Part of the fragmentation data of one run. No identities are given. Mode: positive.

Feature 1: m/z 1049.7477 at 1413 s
199.134=2  309.280=3  769.510=3  770.512=1  1046.742=1  1047.743=4  1049.748=100

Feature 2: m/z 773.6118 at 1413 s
226.952=1  743.490=1  773.612=100

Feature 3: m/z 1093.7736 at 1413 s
199.133=1  309.279=2  813.534=6  814.538=2  885.552=1  933.592=1  1091.766=3  1093.775=100

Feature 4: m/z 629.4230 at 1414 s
227.201=3  228.205=1  271.152=1  309.280=3  310.284=1  549.352=2  549.854=1  557.349=2  557.850=1  627.519=2  629.425=100

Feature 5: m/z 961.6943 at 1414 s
309.278=1  681.453=1  959.682=1  961.697=100

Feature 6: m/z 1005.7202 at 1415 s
309.280=2  845.540=1  861.533=1  1003.708=1  1005.721=100

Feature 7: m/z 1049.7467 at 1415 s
199.133=1  215.128=1  309.280=3  769.507=2  770.516=1  889.566=1  905.560=1  1046.747=2  1047.740=3  1049.749=100

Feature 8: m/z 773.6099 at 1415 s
771.588=1  773.612=100

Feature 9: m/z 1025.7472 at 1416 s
199.134=4  200.136=1  215.127=2  283.264=10  284.267=2  727.495=1  743.489=1  1023.732=10  1025.747=100

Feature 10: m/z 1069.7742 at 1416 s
199.133=3  215.128=2  283.264=9  284.268=1  771.523=2  772.524=1  787.519=2  1066.806=1  1067.756=8  1069.772=100

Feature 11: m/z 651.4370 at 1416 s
227.201=2  309.279=3  571.363=6  571.864=3  572.368=2  579.360=5  579.865=3  580.364=2  627.427=1  648.948=1  649.451=3  651.437=100

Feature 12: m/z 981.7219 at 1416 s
199.134=3  215.129=1  283.264=8  284.267=1  683.472=1  979.706=12  981.722=100

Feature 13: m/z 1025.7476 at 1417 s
199.133=2  215.128=1  283.263=5  284.268=1  727.495=1  743.492=1  815.508=1  1023.731=7  1025.747=100

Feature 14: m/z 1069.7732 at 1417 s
199.133=2  215.129=1  283.264=5  284.267=1  771.523=3  772.524=1  787.518=2  788.521=1  859.542=1  873.554=1  1066.803=1  1067.758=6  1069.774=100

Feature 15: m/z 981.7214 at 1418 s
199.133=2  215.128=1  283.263=4  284.266=1  683.467=1  979.704=9  981.720=100

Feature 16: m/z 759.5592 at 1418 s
757.582=2  759.560=100

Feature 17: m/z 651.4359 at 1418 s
197.079=1  213.074=1  227.201=3  271.153=1  309.280=2  310.283=1  521.319=2  557.369=1  571.365=9  571.866=7  572.368=2  579.362=8  579.863=5  580.365=2  627.427=1  648.955=1  649.452=3  651.437=100

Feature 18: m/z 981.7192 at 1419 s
199.133=1  215.128=1  283.264=3  284.268=1  699.464=1  979.705=9  981.720=100

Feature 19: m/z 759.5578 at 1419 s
419.222=1  757.514=1  757.582=1  759.559=100

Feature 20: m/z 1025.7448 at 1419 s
199.132=1  215.129=1  283.263=3  284.267=1  727.497=1  743.492=1  1022.777=1  1023.730=8  1025.747=100

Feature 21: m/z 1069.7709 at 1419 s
199.134=1  215.129=1  283.263=3  284.267=1  771.523=2  772.526=1  787.517=2  788.520=1  859.539=1  873.547=1  1066.802=1  1067.758=7  1067.805=1  1069.772=100

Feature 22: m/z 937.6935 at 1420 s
199.134=1  215.127=1  283.264=2  935.679=10  937.694=100

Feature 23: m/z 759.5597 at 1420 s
419.224=1  757.520=1  757.579=1  758.021=1  759.559=100

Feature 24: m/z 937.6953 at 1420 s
199.132=1  215.128=1  283.263=1  935.678=10  937.694=100

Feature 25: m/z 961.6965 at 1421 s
961.694=100

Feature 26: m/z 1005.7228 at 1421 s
309.280=1  1005.721=100

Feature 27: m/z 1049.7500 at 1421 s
309.278=1  489.262=1  767.490=1  768.496=1  769.499=1  771.520=2  772.518=1  839.511=1  843.547=1  981.718=1  1047.734=1  1048.231=1  1049.747=100

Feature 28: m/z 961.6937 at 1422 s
309.279=1  679.439=1  683.469=1  959.637=1  961.695=100

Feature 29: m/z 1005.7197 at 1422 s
309.278=1  723.464=1  727.499=1  937.695=1  1005.721=100

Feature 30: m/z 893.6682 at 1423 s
891.625=12  891.653=13  892.124=12  893.669=100

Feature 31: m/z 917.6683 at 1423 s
917.669=100

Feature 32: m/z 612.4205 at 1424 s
536.343=6  536.845=2  544.339=5  544.841=3  580.397=2  610.401=4  610.434=43  612.421=100

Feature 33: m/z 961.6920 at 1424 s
961.695=100

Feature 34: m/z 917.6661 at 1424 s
917.667=100

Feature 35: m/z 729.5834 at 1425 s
686.438=5  687.440=2  727.507=1  729.584=100

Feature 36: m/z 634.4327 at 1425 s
197.078=1  226.952=1  241.105=1  271.151=1  283.264=1  436.272=1  508.310=1  536.343=1  544.358=1  558.356=11  558.858=4  566.353=11  566.856=5  567.356=1  602.410=2  602.907=1  632.447=18  634.434=100

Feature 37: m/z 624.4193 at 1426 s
309.280=1  588.417=1  590.407=1  621.928=12  622.025=1  622.428=7  624.421=100

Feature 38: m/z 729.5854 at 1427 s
685.435=1  686.439=12  687.442=4  688.445=1  695.463=1  729.585=100

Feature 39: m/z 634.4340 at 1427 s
197.079=1  213.072=1  226.951=1  228.097=1  271.151=1  309.279=1  329.156=1  508.311=1  536.344=1  558.356=7  558.858=3  566.353=8  566.854=3  602.407=1  602.907=1  614.419=1  632.447=18  634.434=100

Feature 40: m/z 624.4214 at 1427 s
309.279=1  621.928=10  622.031=2  622.429=6  624.421=100

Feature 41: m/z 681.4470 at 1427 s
271.151=11  327.078=48  383.140=21  552.336=12  602.382=100  602.884=72  603.386=23  607.390=27  610.380=71  610.881=47  611.383=17  646.435=20  646.936=20  658.448=11  663.453=38  664.456=17  678.960=15  679.466=28

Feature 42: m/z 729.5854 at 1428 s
685.435=1  686.439=17  687.442=6  688.444=1  695.463=1  695.965=1  729.585=100

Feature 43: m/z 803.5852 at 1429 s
138.103=1  226.953=1  463.251=1  803.586=100

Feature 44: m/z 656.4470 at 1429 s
198.086=1  271.153=2  283.263=2  285.130=1  309.281=2  530.324=2  580.369=14  580.870=6  581.371=2  588.367=15  588.868=7  589.370=1  621.928=1  624.422=3  624.924=1  636.431=1  654.461=16  656.448=100

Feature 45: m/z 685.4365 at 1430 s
307.265=1  682.958=1  683.480=2  685.437=100

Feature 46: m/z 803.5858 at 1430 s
463.251=1  803.586=100

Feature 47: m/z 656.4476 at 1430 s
111.042=1  241.106=1  271.153=1  283.265=2  309.278=1  329.158=1  530.326=1  580.369=9  580.872=4  581.373=1  588.368=11  588.869=5  589.369=1  624.421=2  624.927=1  636.432=1  654.461=11  656.448=100

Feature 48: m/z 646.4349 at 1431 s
305.247=1  309.280=1  643.942=12  644.444=7  646.435=100

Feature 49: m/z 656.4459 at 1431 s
197.079=1  198.087=1  228.096=1  241.105=1  271.152=1  283.264=1  309.280=2  329.158=1  530.324=1  580.369=7  580.870=3  588.365=9  588.868=4  589.368=1  624.419=2  624.921=1  654.458=10  656.447=100

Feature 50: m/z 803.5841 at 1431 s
226.953=1  463.252=1  803.584=100

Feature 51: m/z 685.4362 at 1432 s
307.263=1  654.460=1  682.958=1  683.481=4  685.435=100

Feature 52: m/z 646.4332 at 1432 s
305.249=1  309.279=1  643.941=10  644.443=7  646.433=100

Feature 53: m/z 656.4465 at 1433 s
197.079=1  199.133=1  271.152=1  283.264=1  307.263=1  309.278=1  530.321=1  580.367=6  580.869=2  588.365=6  588.867=3  589.367=1  624.421=2  624.920=1  625.426=1  636.431=1  654.459=8  656.446=100

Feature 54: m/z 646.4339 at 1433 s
305.248=1  309.279=1  611.413=1  643.938=8  644.440=5  646.432=100

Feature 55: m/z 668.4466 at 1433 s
305.248=1  307.263=1  309.279=2  310.281=1  593.375=1  601.374=1  633.426=1  634.435=1  634.934=1  665.953=9  666.455=7  668.447=100

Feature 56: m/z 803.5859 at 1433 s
463.249=1  668.441=1  803.584=100

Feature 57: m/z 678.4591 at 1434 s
198.086=1  271.151=2  283.264=3  309.279=3  552.335=2  602.381=13  602.883=6  610.378=15  610.880=7  611.382=2  643.439=2  643.939=1  646.433=5  646.935=3  647.439=1  658.445=1  676.472=11  678.459=100

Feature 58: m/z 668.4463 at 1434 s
95.085=1  305.247=1  309.279=2  310.281=1  665.953=13  666.456=9  668.447=100

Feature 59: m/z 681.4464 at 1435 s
197.078=3  241.105=3  271.153=5  283.263=4  285.131=3  552.338=4  602.382=32  602.884=21  603.385=8  610.380=40  610.880=25  611.383=10  646.433=8  646.934=6  658.445=3  678.460=4  678.962=100  679.464=60

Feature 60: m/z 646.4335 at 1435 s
305.247=1  309.277=1  643.939=5  644.441=3  646.434=100

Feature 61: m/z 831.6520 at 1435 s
829.546=1  829.613=7  831.652=100

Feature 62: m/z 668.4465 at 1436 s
305.249=1  306.251=1  309.280=3  310.283=1  665.451=1  665.954=13  666.455=8  668.447=100

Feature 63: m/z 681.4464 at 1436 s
241.105=3  257.136=2  271.152=3  283.265=3  552.338=3  602.382=25  602.884=17  603.384=6  610.379=30  610.881=20  611.383=8  611.885=3  646.435=6  646.936=6  658.448=3  678.458=3  678.962=100  679.464=63

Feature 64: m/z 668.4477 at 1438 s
305.248=1  309.279=3  310.281=1  632.449=1  665.955=10  666.456=7  668.448=100

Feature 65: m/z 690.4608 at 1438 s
271.152=1  305.246=1  307.263=1  309.278=3  310.283=1  615.391=2  615.893=1  623.387=2  655.439=1  656.447=2  656.950=1  657.453=1  687.968=6  688.470=7  690.460=100

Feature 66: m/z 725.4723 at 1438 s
271.151=14  283.263=17  596.363=15  646.409=100  646.910=77  647.412=30  654.406=89  654.908=58  655.409=27  685.436=41  686.440=19  690.461=42  690.963=36  691.466=16  702.473=10  722.987=17  723.494=36  725.469=26

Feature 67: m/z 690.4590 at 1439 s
305.249=1  309.279=3  310.283=1  615.386=1  623.387=1  655.445=1  656.445=1  656.947=1  687.968=12  688.470=8  690.461=100

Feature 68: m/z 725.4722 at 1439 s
271.153=16  596.365=13  646.409=100  646.910=83  647.412=27  654.406=93  654.907=59  655.408=22  685.436=29  686.440=12  690.459=49  690.962=40  691.464=24  691.966=12  702.471=10  722.988=21  723.494=36  725.466=26

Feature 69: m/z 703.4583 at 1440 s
241.105=4  271.152=6  283.264=6  574.351=4  602.382=4  624.395=46  624.896=31  625.400=13  632.393=55  632.894=41  633.396=16  633.899=4  668.447=11  668.949=11  669.450=6  700.475=5  700.975=100  701.477=72

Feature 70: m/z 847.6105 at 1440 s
226.953=1  678.461=1  845.657=2  847.611=100

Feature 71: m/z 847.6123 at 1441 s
507.278=1  845.663=1  847.612=100

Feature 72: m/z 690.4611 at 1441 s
305.248=1  309.279=3  310.283=1  654.457=1  656.442=1  687.967=15  688.469=10  690.460=100

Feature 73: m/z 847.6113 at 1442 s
507.277=1  845.661=1  847.612=100

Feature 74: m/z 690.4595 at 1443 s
305.248=2  306.251=1  309.280=3  310.282=1  654.959=1  687.467=1  687.967=13  688.469=9  690.460=100

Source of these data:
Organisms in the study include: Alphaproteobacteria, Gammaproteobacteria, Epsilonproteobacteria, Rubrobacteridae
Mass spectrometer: maXis
Preparation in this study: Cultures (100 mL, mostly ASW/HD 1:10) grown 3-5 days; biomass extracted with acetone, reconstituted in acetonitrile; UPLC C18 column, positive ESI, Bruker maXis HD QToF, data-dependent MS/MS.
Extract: acetone extract of biomass
Material: bacterial cells
Method: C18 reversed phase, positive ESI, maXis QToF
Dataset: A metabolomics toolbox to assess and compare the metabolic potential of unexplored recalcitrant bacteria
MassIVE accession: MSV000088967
